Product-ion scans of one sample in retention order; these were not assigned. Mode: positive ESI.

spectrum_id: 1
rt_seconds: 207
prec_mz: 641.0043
data:
  116.054: 57
  169.105: 65
  197.130: 53
  213.127: 86
  236.084: 53
  242.153: 57
  275.102: 54
  288.985: 60
  301.216: 56
  339.150: 54
  344.191: 59
  350.183: 57
  376.194: 62
  400.090: 70
  414.092: 61
  428.150: 75
  461.105: 53
  480.205: 59
  518.001: 58
  520.005: 84
  540.022: 53
  560.194: 58
  570.587: 54
  602.022: 999
  603.029: 75
  619.228: 54
  623.255: 58
  641.013: 136

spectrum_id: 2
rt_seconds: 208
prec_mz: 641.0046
data:
  132.013: 61
  184.166: 60
  204.092: 111
  213.120: 78
  218.094: 70
  230.062: 55
  231.034: 121
  271.011: 51
  299.097: 57
  331.166: 71
  339.191: 78
  342.132: 57
  344.230: 70
  376.067: 57
  433.128: 56
  435.980: 61
  444.130: 57
  446.110: 62
  487.139: 52
  537.669: 53
  538.010: 61
  541.374: 53
  602.019: 999
  603.022: 173
  616.247: 56
  622.235: 99
  625.087: 52
  625.211: 62

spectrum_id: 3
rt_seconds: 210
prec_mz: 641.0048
data:
  120.979: 48
  140.142: 53
  177.057: 61
  194.080: 74
  256.140: 74
  279.971: 59
  300.198: 58
  331.190: 58
  343.145: 48
  359.110: 55
  363.170: 80
  388.981: 60
  408.111: 84
  436.031: 60
  443.267: 64
  452.180: 54
  483.330: 52
  489.074: 54
  504.228: 62
  539.998: 56
  582.023: 86
  596.150: 59
  602.022: 999
  603.010: 65
  603.046: 72
  637.961: 64
  638.349: 63
  641.009: 67

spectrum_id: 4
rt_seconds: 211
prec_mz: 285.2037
data:
  95.087: 17
  99.045: 29
  102.093: 33
  105.048: 12
  107.086: 21
  123.113: 22
  129.078: 12
  138.127: 23
  145.051: 129
  146.052: 19
  152.985: 12
  157.092: 29
  159.083: 15
  165.019: 22
  165.065: 24
  170.097: 28
  173.073: 11
  182.121: 12
  184.135: 299
  185.120: 16
  202.110: 160
  216.105: 999
  217.107: 17
  228.105: 12
  228.125: 12
  245.145: 18
  268.261: 13
  285.204: 525

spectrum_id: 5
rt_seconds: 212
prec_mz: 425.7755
data:
  120.084: 37
  123.116: 50
  136.077: 30
  145.028: 86
  145.056: 39
  149.056: 34
  163.041: 243
  167.163: 31
  177.026: 33
  177.055: 999
  178.058: 82
  184.139: 34
  202.107: 200
  203.107: 49
  219.018: 35
  245.147: 63
  248.128: 60
  251.140: 78
  252.160: 32
  265.155: 214
  284.190: 41
  285.183: 36
  307.103: 78
  331.213: 38
  367.255: 32
  402.216: 33
  424.085: 35
  425.771: 38

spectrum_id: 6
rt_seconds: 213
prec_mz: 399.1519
data:
  115.959: 53
  147.044: 59
  178.053: 170
  202.101: 62
  216.117: 68
  218.043: 53
  220.105: 49
  234.106: 65
  256.096: 353
  257.098: 53
  258.032: 86
  259.083: 51
  276.078: 92
  277.082: 111
  279.077: 680
  280.085: 51
  281.092: 48
  284.048: 103
  290.073: 59
  302.098: 999
  303.098: 155
  304.067: 72
  314.034: 50
  328.102: 58
  371.165: 80
  372.086: 57
  396.122: 51
  399.149: 640

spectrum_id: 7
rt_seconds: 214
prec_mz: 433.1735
data:
  145.031: 87
  149.063: 81
  155.082: 68
  157.110: 73
  157.132: 57
  166.054: 91
  177.056: 125
  180.031: 69
  180.101: 100
  181.048: 190
  189.085: 92
  199.031: 68
  202.108: 134
  208.066: 56
  212.072: 112
  218.116: 57
  220.094: 72
  247.042: 76
  256.151: 57
  258.037: 101
  268.097: 63
  272.122: 58
  290.014: 63
  308.060: 72
  344.078: 85
  416.218: 83
  418.155: 100
  433.173: 999

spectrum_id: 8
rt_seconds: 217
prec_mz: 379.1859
data:
  119.049: 10
  147.046: 94
  148.051: 11
  149.026: 11
  166.049: 104
  178.051: 212
  192.067: 13
  202.107: 26
  204.063: 17
  220.098: 999
  221.099: 80
  222.099: 17
  232.067: 17
  234.112: 322
  235.118: 36
  235.141: 27
  248.090: 14

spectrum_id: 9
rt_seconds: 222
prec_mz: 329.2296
data:
  99.040: 14
  102.095: 13
  116.108: 26
  120.043: 14
  121.100: 11
  123.119: 22
  128.107: 12
  143.027: 11
  145.049: 35
  146.048: 10
  151.041: 12
  159.065: 19
  172.098: 30
  184.171: 10
  202.107: 102
  213.066: 23
  216.125: 17
  226.139: 10
  227.137: 24
  228.123: 16
  238.736: 16
  245.152: 15
  271.115: 14
  283.169: 11
  299.192: 10
  311.217: 15
  312.224: 10
  329.230: 999

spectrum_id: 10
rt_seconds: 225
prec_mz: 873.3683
data:
  433.172: 229
  434.176: 55
  463.183: 999
  464.186: 254
  465.190: 42

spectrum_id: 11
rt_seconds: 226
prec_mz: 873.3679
data:
  433.172: 220
  434.175: 63
  463.182: 999
  464.186: 237
  465.191: 43

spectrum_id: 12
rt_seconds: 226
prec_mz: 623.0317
data:
  269.937: 39
  289.944: 66
  290.926: 37
  331.952: 97
  333.951: 41
  351.960: 79
  353.958: 43
  373.963: 38
  393.971: 180
  395.966: 40
  413.975: 132
  415.973: 152
  455.987: 190
  457.983: 62
  475.993: 223
  477.990: 363
  478.991: 37
  540.006: 965
  541.008: 113
  558.017: 316
  559.021: 38
  623.032: 999

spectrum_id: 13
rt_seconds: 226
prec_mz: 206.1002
data:
  102.046: 25
  103.059: 54
  106.041: 21
  106.057: 39
  117.033: 205
  119.051: 266
  120.053: 27
  125.084: 25
  131.089: 21
  134.039: 128
  135.046: 135
  136.052: 40
  145.028: 231
  147.045: 999
  148.048: 69
  149.060: 169
  151.076: 41
  162.031: 80
  163.039: 54
  163.112: 24
  164.037: 38
  176.108: 37
  177.054: 413
  178.060: 50
  178.966: 23
  179.055: 26
  204.114: 25
  206.098: 22

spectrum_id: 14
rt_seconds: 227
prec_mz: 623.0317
data:
  269.938: 41
  289.943: 65
  290.927: 38
  291.939: 37
  331.953: 116
  333.950: 38
  351.960: 85
  353.954: 45
  393.970: 194
  395.967: 48
  413.975: 155
  415.973: 120
  455.987: 197
  457.983: 60
  475.994: 201
  477.989: 352
  478.990: 50
  540.006: 917
  541.008: 104
  558.017: 320
  559.019: 53
  623.032: 999

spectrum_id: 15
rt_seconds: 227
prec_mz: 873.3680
data:
  177.053: 35
  178.057: 20
  265.150: 30
  433.171: 999
  434.178: 284
  435.128: 13
  435.175: 39
  436.182: 12
  441.198: 12
  451.162: 12
  463.183: 970
  464.186: 267
  465.191: 26

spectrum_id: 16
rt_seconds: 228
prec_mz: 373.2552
data:
  129.108: 21
  140.110: 24
  159.083: 18
  166.049: 35
  173.079: 31
  178.059: 17
  198.121: 19
  202.110: 114
  203.110: 25
  214.080: 18
  227.158: 17
  229.160: 18
  231.079: 19
  235.157: 20
  240.047: 16
  249.095: 31
  258.113: 20
  258.164: 17
  266.081: 21
  279.996: 18
  284.163: 17
  287.947: 19
  291.071: 17
  313.950: 24
  315.011: 17
  316.070: 23
  331.929: 18
  373.256: 999

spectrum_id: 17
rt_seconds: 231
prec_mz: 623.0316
data:
  289.945: 54
  290.926: 37
  329.959: 35
  331.954: 105
  351.961: 77
  393.970: 212
  413.976: 153
  415.970: 127
  455.986: 171
  457.984: 59
  475.994: 227
  477.989: 343
  478.987: 36
  540.006: 919
  541.007: 100
  558.017: 294
  559.020: 45
  623.032: 999

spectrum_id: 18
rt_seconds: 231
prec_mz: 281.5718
data:
  102.093: 105
  120.048: 265
  123.116: 145
  143.096: 199
  145.034: 105
  145.050: 284
  159.057: 150
  177.054: 304
  199.049: 130
  202.106: 999
  203.104: 132
  222.066: 137
  224.083: 130
  226.074: 188
  237.064: 151
  238.045: 111
  238.073: 211
  240.081: 115
  245.150: 152
  251.069: 604
  252.076: 848
  253.028: 147
  253.062: 161
  254.011: 145
  255.075: 256
  259.066: 131
  268.072: 118
  273.064: 250

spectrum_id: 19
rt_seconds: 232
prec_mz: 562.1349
data:
  98.065: 84
  159.053: 90
  177.055: 137
  187.052: 166
  192.067: 114
  231.077: 370
  232.078: 118
  252.078: 129
  255.081: 122
  264.072: 85
  283.074: 128
  301.078: 83
  304.064: 127
  425.101: 81
  426.090: 106
  473.119: 94
  489.124: 91
  490.140: 140
  499.102: 125
  500.121: 128
  501.120: 126
  516.125: 332
  517.134: 290
  534.139: 999
  535.138: 306
  544.122: 185
  545.116: 144
  562.137: 187

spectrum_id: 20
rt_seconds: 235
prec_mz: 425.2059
data:
  116.071: 34
  117.034: 26
  119.050: 51
  123.118: 37
  145.030: 367
  146.029: 33
  147.045: 428
  148.050: 31
  149.061: 41
  166.053: 30
  177.055: 999
  178.053: 244
  179.054: 34
  184.128: 22
  192.044: 20
  192.067: 116
  202.109: 113
  218.043: 33
  234.113: 593
  235.116: 37
  236.056: 53
  249.161: 64
  279.170: 37
  284.685: 30
  285.183: 29
  331.217: 29
  384.737: 20
  408.101: 27

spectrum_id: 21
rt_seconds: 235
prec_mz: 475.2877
data:
  217.106: 25
  261.131: 10
  275.060: 8
  275.110: 789
  276.114: 86
  277.119: 15
  381.261: 9
  383.205: 13
  399.269: 25
  417.281: 31
  439.267: 155
  440.268: 38
  457.276: 591
  458.279: 156
  459.279: 11
  475.287: 999

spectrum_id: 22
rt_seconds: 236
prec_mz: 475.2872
data:
  217.105: 15
  261.134: 17
  275.110: 999
  276.113: 124
  277.113: 13
  279.080: 12
  383.203: 14
  399.270: 33
  417.277: 39
  439.266: 236
  440.270: 67
  441.276: 14
  457.276: 584
  458.280: 159
  459.278: 14
  475.287: 887

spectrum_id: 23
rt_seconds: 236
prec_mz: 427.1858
data:
  117.032: 17
  123.116: 36
  145.029: 140
  147.045: 71
  166.053: 18
  177.056: 156
  178.008: 18
  178.050: 512
  179.051: 66
  192.066: 184
  193.071: 20
  202.108: 162
  203.110: 16
  218.050: 24
  227.139: 24
  228.126: 29
  229.083: 16
  232.091: 17
  234.113: 999
  235.117: 170
  236.055: 15
  237.049: 19
  249.159: 17
  262.104: 18
  265.069: 16
  266.081: 224
  267.084: 49
  285.185: 35

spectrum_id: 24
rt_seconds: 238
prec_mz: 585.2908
data:
  116.072: 79
  177.057: 12
  178.050: 56
  192.064: 16
  213.124: 999
  214.128: 77
  232.097: 145
  233.099: 29
  234.113: 674
  235.117: 39
  262.107: 260
  263.109: 19
  317.193: 18
  345.181: 32
  375.191: 33
  558.014: 21

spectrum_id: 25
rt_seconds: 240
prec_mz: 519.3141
data:
  99.015: 11
  177.056: 29
  207.068: 13
  242.093: 11
  261.133: 45
  305.154: 34
  317.127: 13
  319.082: 22
  319.136: 786
  320.139: 120
  321.148: 14
  340.186: 12
  385.116: 17
  425.284: 11
  441.186: 12
  443.312: 23
  444.304: 13
  445.244: 11
  461.313: 47
  462.306: 17
  483.293: 134
  484.305: 35
  485.295: 14
  501.301: 296
  502.242: 13
  502.307: 93
  503.306: 22
  519.314: 999

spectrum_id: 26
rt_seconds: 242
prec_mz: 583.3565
data:
  123.118: 127
  147.046: 96
  159.068: 129
  168.139: 154
  177.056: 172
  177.167: 40
  183.149: 41
  202.104: 57
  207.062: 45
  210.171: 45
  213.126: 384
  216.124: 999
  217.126: 81
  232.098: 290
  234.116: 212
  242.139: 80
  262.105: 88
  286.168: 57
  317.112: 43
  345.173: 48
  369.241: 384
  370.237: 66
  371.241: 43
  438.203: 51
  476.008: 72
  538.088: 41
  558.020: 115
  583.358: 148

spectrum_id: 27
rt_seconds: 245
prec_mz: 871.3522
data:
  107.091: 5
  177.059: 17
  192.066: 6
  247.098: 36
  248.101: 14
  249.134: 6
  263.145: 8
  291.137: 9
  291.164: 5
  325.109: 6
  463.183: 9
  565.205: 6
  595.197: 5
  612.323: 5
  644.005: 8
  644.275: 5
  856.332: 11
  868.337: 5
  868.850: 8
  869.343: 37
  871.352: 999

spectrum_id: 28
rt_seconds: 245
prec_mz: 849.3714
data:
  145.031: 54
  147.045: 300
  177.055: 999
  178.060: 118
  218.120: 60
  248.129: 68
  265.155: 25
  291.063: 70
  323.091: 505
  324.096: 81
  341.117: 41
  411.190: 287
  412.197: 73
  422.157: 87
  437.173: 53
  438.175: 25
  439.185: 835
  440.188: 237
  441.196: 51
  557.233: 70
  558.230: 31
  585.223: 103
  586.238: 53
  587.235: 49
  615.227: 91
  616.235: 48
  768.466: 27
  849.372: 29

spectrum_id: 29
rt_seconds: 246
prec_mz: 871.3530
data:
  145.028: 12
  147.043: 24
  149.062: 14
  161.103: 13
  167.073: 23
  177.056: 115
  246.110: 12
  249.138: 14
  323.109: 12
  324.114: 16
  325.108: 24
  326.108: 30
  335.099: 12
  351.080: 14
  360.066: 12
  387.149: 13
  390.170: 14
  439.179: 14
  444.164: 13
  458.149: 14
  463.181: 24
  502.267: 14
  549.289: 12
  595.206: 23
  658.307: 13
  857.323: 12
  869.332: 26
  871.354: 999

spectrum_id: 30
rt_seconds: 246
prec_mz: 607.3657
data:
  116.072: 19
  118.052: 26
  130.086: 20
  147.043: 41
  177.058: 86
  187.046: 22
  190.119: 20
  191.178: 26
  214.133: 19
  215.095: 20
  236.104: 26
  274.185: 22
  335.117: 24
  349.178: 29
  372.055: 23
  407.188: 178
  408.197: 28
  410.126: 29
  445.068: 24
  549.367: 33
  550.345: 19
  571.342: 69
  588.291: 19
  589.358: 326
  590.360: 109
  591.361: 22
  605.342: 30
  607.368: 999

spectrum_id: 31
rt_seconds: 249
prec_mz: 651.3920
data:
  142.081: 41
  147.045: 58
  177.055: 253
  186.087: 44
  193.089: 75
  194.100: 75
  201.057: 60
  213.052: 53
  213.122: 42
  215.072: 42
  231.064: 82
  251.123: 42
  265.150: 43
  268.097: 84
  303.064: 103
  303.179: 42
  313.108: 52
  335.092: 151
  355.122: 58
  367.117: 255
  451.215: 143
  593.387: 42
  602.023: 58
  615.369: 48
  633.364: 74
  633.396: 71
  634.380: 82
  651.394: 999

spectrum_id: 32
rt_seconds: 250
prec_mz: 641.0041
data:
  134.090: 87
  159.115: 68
  177.056: 143
  188.067: 108
  201.032: 96
  223.076: 73
  234.121: 74
  255.151: 78
  305.191: 111
  322.211: 77
  329.089: 80
  463.193: 85
  468.244: 277
  480.252: 140
  493.242: 67
  498.259: 600
  511.235: 76
  582.033: 112
  602.023: 999
  603.026: 160
  607.268: 146
  608.279: 78
  621.101: 110
  638.231: 104
  638.405: 85
  639.148: 102
  639.304: 116
  641.012: 98

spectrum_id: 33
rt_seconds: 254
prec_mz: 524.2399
data:
  102.095: 15
  177.052: 20
  178.052: 233
  179.050: 13
  192.068: 70
  234.113: 999
  235.116: 112
  236.112: 16
  262.106: 48
  263.108: 12

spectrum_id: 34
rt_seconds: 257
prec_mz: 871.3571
data:
  106.030: 10
  149.062: 23
  175.057: 11
  177.056: 105
  205.044: 13
  213.055: 12
  213.124: 15
  243.103: 12
  266.149: 12
  296.163: 14
  325.106: 17
  351.084: 21
  353.099: 18
  371.035: 13
  388.219: 10
  433.173: 10
  444.684: 10
  458.280: 10
  463.187: 12
  492.831: 13
  518.236: 11
  581.237: 19
  595.216: 12
  611.238: 24
  612.270: 10
  622.026: 17
  855.343: 17
  871.353: 999

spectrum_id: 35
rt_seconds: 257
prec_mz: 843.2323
data:
  145.028: 111
  147.042: 78
  177.056: 999
  201.120: 70
  221.156: 71
  225.084: 84
  243.097: 74
  248.131: 92
  257.122: 91
  265.153: 88
  325.106: 85
  329.093: 111
  343.075: 480
  344.092: 65
  351.090: 119
  381.101: 67
  418.178: 96
  420.106: 68
  439.191: 96
  441.196: 79
  537.135: 238
  538.143: 89
  555.147: 137
  622.018: 67
  640.185: 79
  651.294: 73
  841.345: 277
  843.227: 815

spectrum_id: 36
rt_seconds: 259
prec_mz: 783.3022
data:
  141.104: 16
  147.048: 33
  148.047: 16
  161.101: 16
  177.051: 115
  184.072: 21
  231.084: 25
  258.148: 87
  259.148: 24
  265.155: 19
  268.096: 39
  296.084: 42
  306.079: 21
  325.107: 18
  329.101: 17
  345.188: 16
  392.144: 18
  409.165: 18
  412.195: 21
  461.181: 18
  478.150: 16
  493.165: 27
  514.143: 17
  531.248: 17
  564.181: 21
  592.185: 22
  768.286: 17
  783.301: 999

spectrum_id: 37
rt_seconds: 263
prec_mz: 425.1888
data:
  115.089: 24
  119.051: 77
  145.029: 365
  146.031: 70
  147.045: 655
  148.050: 53
  149.059: 72
  161.062: 30
  163.042: 46
  165.056: 27
  177.055: 999
  178.059: 134
  201.055: 23
  235.144: 21
  265.088: 31
  266.080: 51
  268.097: 210
  293.078: 37
  307.105: 34
  308.068: 223
  309.068: 59
  311.085: 20
  325.106: 134
  326.111: 41
  351.087: 379
  352.090: 63
  422.160: 159
  423.167: 37

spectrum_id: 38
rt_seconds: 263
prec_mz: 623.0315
data:
  269.936: 44
  274.933: 39
  287.948: 52
  289.943: 64
  290.927: 43
  291.940: 44
  311.949: 37
  329.957: 43
  331.953: 129
  351.960: 92
  353.956: 44
  373.966: 42
  393.971: 212
  413.977: 157
  415.972: 133
  455.987: 209
  457.981: 57
  475.993: 258
  477.989: 400
  478.986: 39
  540.006: 996
  541.009: 115
  558.017: 349
  559.018: 43
  623.031: 999

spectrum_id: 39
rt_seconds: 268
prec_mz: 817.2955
data:
  137.062: 21
  145.030: 44
  147.047: 75
  148.049: 15
  157.107: 14
  173.063: 23
  177.055: 236
  178.058: 54
  179.059: 17
  193.085: 14
  213.061: 23
  247.117: 21
  248.128: 19
  262.080: 14
  263.139: 21
  265.152: 23
  271.093: 16
  335.093: 37
  336.097: 25
  367.117: 88
  368.118: 30
  621.220: 15
  651.232: 23
  653.251: 119
  654.251: 36
  802.289: 18
  814.315: 27
  817.296: 999

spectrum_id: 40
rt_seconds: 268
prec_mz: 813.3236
data:
  117.035: 67
  145.030: 176
  147.045: 563
  148.053: 50
  149.063: 77
  175.038: 49
  177.055: 999
  178.060: 111
  184.062: 54
  191.073: 69
  192.073: 57
  201.055: 67
  209.080: 159
  213.053: 198
  247.122: 60
  251.109: 55
  265.162: 127
  291.148: 57
  323.093: 66
  335.089: 280
  336.098: 64
  355.117: 59
  367.115: 306
  368.121: 60
  439.179: 51
  473.223: 54
  653.254: 107
  813.312: 300

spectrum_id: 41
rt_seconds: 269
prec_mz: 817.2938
data:
  141.017: 39
  145.027: 61
  147.047: 175
  177.055: 463
  193.053: 37
  195.059: 45
  212.929: 36
  213.057: 37
  259.136: 39
  265.152: 75
  279.244: 37
  285.135: 35
  335.090: 97
  367.120: 171
  438.121: 36
  441.208: 37
  442.211: 44
  453.189: 36
  456.213: 35
  464.197: 67
  473.168: 38
  483.315: 44
  653.247: 167
  654.271: 54
  813.318: 131
  814.309: 161
  815.331: 96
  817.294: 999

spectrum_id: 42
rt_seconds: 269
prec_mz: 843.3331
data:
  145.029: 65
  146.034: 24
  147.046: 16
  177.055: 999
  178.062: 73
  179.065: 18
  191.071: 33
  209.082: 24
  213.055: 73
  214.054: 19
  217.081: 21
  247.118: 33
  248.123: 30
  262.080: 37
  263.135: 23
  265.155: 25
  269.084: 17
  291.131: 21
  309.112: 24
  320.086: 16
  335.090: 172
  339.122: 19
  353.102: 94
  354.106: 33
  367.117: 191
  368.121: 30
  390.131: 21
  481.188: 16

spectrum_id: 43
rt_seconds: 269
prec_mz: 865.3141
data:
  170.117: 37
  172.048: 42
  177.054: 194
  187.146: 48
  203.068: 39
  217.098: 42
  224.205: 64
  243.091: 34
  247.101: 73
  300.094: 36
  301.108: 35
  323.105: 39
  351.088: 47
  386.172: 36
  399.117: 35
  408.894: 36
  434.180: 44
  439.187: 98
  455.169: 46
  463.177: 193
  475.185: 50
  516.626: 57
  551.552: 35
  616.267: 34
  622.039: 36
  753.389: 34
  863.312: 48
  865.316: 999

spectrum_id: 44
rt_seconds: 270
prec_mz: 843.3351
data:
  145.030: 76
  167.069: 65
  175.040: 78
  177.056: 999
  178.059: 119
  184.079: 34
  191.062: 45
  192.080: 56
  193.089: 43
  209.088: 41
  213.058: 116
  246.114: 41
  247.120: 67
  248.121: 39
  262.080: 36
  264.134: 58
  320.099: 37
  335.094: 218
  336.096: 60
  341.142: 40
  351.213: 38
  353.103: 216
  354.104: 52
  367.116: 135
  368.117: 45
  389.154: 45
  440.191: 51
  622.034: 47

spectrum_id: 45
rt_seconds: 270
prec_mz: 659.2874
data:
  117.033: 21
  145.029: 180
  177.055: 999
  178.057: 107
  207.069: 25
  213.123: 19
  265.158: 68
  266.154: 46
  291.066: 17
  291.134: 39
  292.137: 23
  308.079: 20
  311.037: 20
  323.090: 56
  325.107: 85
  351.081: 29
  352.084: 17
  361.262: 17
  411.185: 26
  412.210: 19
  431.096: 19
  439.184: 99
  440.199: 25
  565.684: 17
  587.237: 25
  602.022: 65
  615.224: 21
  656.262: 50

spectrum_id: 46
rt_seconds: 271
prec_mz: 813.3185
data:
  117.033: 60
  145.028: 124
  147.039: 40
  148.047: 50
  162.070: 36
  165.066: 61
  175.039: 70
  177.057: 999
  178.058: 130
  179.061: 61
  186.086: 36
  193.017: 37
  213.054: 123
  263.133: 41
  271.101: 40
  277.087: 45
  291.129: 41
  295.101: 40
  305.075: 229
  306.075: 48
  323.081: 37
  335.094: 37
  337.107: 207
  367.118: 127
  440.184: 47
  441.266: 36
  602.034: 45
  653.241: 42

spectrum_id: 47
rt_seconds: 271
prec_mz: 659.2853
data:
  117.033: 22
  137.062: 14
  145.028: 176
  147.045: 20
  149.061: 23
  177.019: 12
  177.055: 999
  178.060: 113
  191.039: 13
  248.127: 19
  265.153: 32
  266.159: 16
  291.135: 25
  323.093: 45
  324.091: 11
  325.106: 54
  341.114: 20
  351.082: 34
  352.089: 15
  411.191: 15
  413.205: 17
  439.186: 66
  440.193: 27
  465.160: 14
  527.286: 14
  602.028: 30
  615.238: 12
  616.252: 12

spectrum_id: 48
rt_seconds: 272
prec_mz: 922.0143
data:
  115.088: 51
  145.030: 81
  177.057: 192
  200.186: 62
  205.066: 52
  213.126: 65
  249.124: 57
  258.151: 47
  265.159: 47
  279.133: 50
  325.094: 54
  352.200: 46
  367.132: 57
  476.073: 51
  477.086: 52
  487.165: 70
  592.221: 50
  616.252: 50
  644.007: 59
  649.118: 68
  693.390: 84
  704.253: 48
  738.199: 51
  766.078: 56
  774.283: 47
  918.912: 52
  919.398: 46
  922.015: 999

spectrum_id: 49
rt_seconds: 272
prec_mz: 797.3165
data:
  132.044: 84
  147.044: 140
  164.985: 70
  177.055: 695
  207.076: 52
  209.091: 58
  210.088: 57
  218.049: 74
  234.110: 75
  266.108: 57
  273.217: 57
  274.184: 65
  319.125: 59
  325.107: 84
  331.128: 56
  339.123: 117
  386.127: 66
  453.215: 61
  463.176: 66
  473.217: 71
  541.074: 56
  568.189: 59
  578.290: 56
  602.249: 135
  603.234: 55
  619.260: 135
  631.251: 72
  797.313: 999

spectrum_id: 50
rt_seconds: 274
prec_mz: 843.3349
data:
  117.032: 70
  143.125: 73
  147.045: 159
  149.060: 106
  175.045: 109
  177.055: 999
  191.069: 117
  201.128: 81
  207.060: 99
  223.132: 85
  225.111: 114
  239.119: 83
  241.093: 100
  265.168: 72
  270.172: 84
  301.116: 75
  323.094: 139
  335.090: 171
  353.091: 111
  367.099: 80
  370.131: 71
  371.034: 71
  441.200: 84
  471.083: 86
  583.175: 78
  590.290: 77
  622.023: 75
  726.198: 73

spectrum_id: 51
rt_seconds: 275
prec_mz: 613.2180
data:
  130.066: 56
  145.030: 376
  146.031: 35
  147.042: 50
  147.084: 36
  149.056: 44
  177.056: 999
  178.062: 70
  187.080: 39
  279.168: 34
  323.177: 74
  325.119: 40
  353.237: 34
  360.163: 55
  366.104: 34
  378.103: 85
  383.095: 38
  385.150: 36
  414.273: 35
  420.136: 103
  421.154: 37
  437.176: 135
  438.178: 41
  439.188: 38
  442.142: 50
  444.245: 34
  510.507: 34
  594.273: 33

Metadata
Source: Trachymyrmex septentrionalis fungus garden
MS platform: maXis
Run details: extract: dichloromethane:methanol 2:1; material: fungus garden; method: C18 reversed phase, ESI positive, maXis Q-TOF
Title: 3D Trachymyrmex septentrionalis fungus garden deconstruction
